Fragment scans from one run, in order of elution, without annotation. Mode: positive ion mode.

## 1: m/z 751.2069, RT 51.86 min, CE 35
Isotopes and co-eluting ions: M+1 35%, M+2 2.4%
mz: [734.250, 666.131, 520.097, 519.092, 504.146, 476.161, 434.085, 433.079, 272.073, 271.044]
h: [7, 3, 100, 71, 5, 2, 6, 7, 37, 69]

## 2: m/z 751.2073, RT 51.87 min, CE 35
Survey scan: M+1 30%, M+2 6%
mz: [733.133, 665.110, 519.086, 503.162, 475.206, 433.055, 271.061]
h: [3, 3, 100, 5, 3, 7, 62]

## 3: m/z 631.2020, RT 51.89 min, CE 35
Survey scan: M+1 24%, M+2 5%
mz: [613.184, 587.196, 571.241, 553.191, 535.116, 431.250, 389.217, 365.225, 323.159, 291.267]
h: [32, 11, 58, 19, 16, 7, 7, 29, 100, 23]

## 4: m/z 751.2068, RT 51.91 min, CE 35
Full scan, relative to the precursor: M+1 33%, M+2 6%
mz: [734.149, 666.084, 520.098, 519.120, 504.212, 503.218, 434.197, 433.035, 272.137, 271.053]
h: [5, 3, 100, 59, 5, 3, 6, 5, 38, 60]

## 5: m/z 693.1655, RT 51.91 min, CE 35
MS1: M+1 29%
mz: [675.170, 648.976, 607.083, 519.070, 475.204, 445.212, 433.138, 313.139, 271.024]
h: [2, 3, 13, 33, 3, 3, 2, 2, 100]

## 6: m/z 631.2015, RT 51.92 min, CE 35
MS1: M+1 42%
mz: [613.177, 587.430, 571.221, 553.228, 535.026, 431.152, 389.249, 365.121, 323.104, 291.153]
h: [20, 25, 59, 30, 19, 9, 12, 35, 100, 24]

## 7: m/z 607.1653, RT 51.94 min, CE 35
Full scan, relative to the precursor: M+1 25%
mz: [475.055, 403.226, 271.040]
h: [70, 2, 100]

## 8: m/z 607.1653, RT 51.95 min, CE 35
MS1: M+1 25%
mz: [476.119, 475.274, 404.205, 403.419, 272.071, 271.049]
h: [92, 31, 3, 2, 100, 86]

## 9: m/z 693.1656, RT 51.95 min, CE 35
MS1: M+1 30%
mz: [675.037, 649.046, 608.091, 607.072, 520.175, 519.083, 475.113, 445.138, 272.099, 271.044]
h: [3, 3, 3, 14, 6, 37, 3, 3, 10, 100]

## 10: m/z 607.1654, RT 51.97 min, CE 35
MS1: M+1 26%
mz: [476.126, 475.260, 458.216, 404.303, 403.311, 272.077, 271.084]
h: [96, 33, 2, 3, 2, 100, 85]

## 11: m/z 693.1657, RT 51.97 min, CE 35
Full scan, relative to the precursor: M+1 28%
mz: [675.115, 649.075, 607.070, 520.062, 519.125, 475.098, 445.119, 433.077, 272.148, 271.071]
h: [3, 3, 15, 4, 35, 3, 4, 2, 6, 100]

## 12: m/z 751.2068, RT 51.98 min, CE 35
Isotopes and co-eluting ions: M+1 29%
mz: [735.062, 521.108, 520.189, 519.108, 505.315, 435.135, 434.102, 273.099, 272.036, 271.066]
h: [5, 100, 66, 40, 5, 5, 5, 28, 44, 59]

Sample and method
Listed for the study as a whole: Petroselinum crispum, blank sample
Acquired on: LTQ-FT (Thermo Fisher Scientific)
Sample: organism: Petroselinum crispum; tissue: shoot; cultivar: Paramount; treatment: greenhouse grown, 15N labeled
Project: LC-MS analysis of parsley
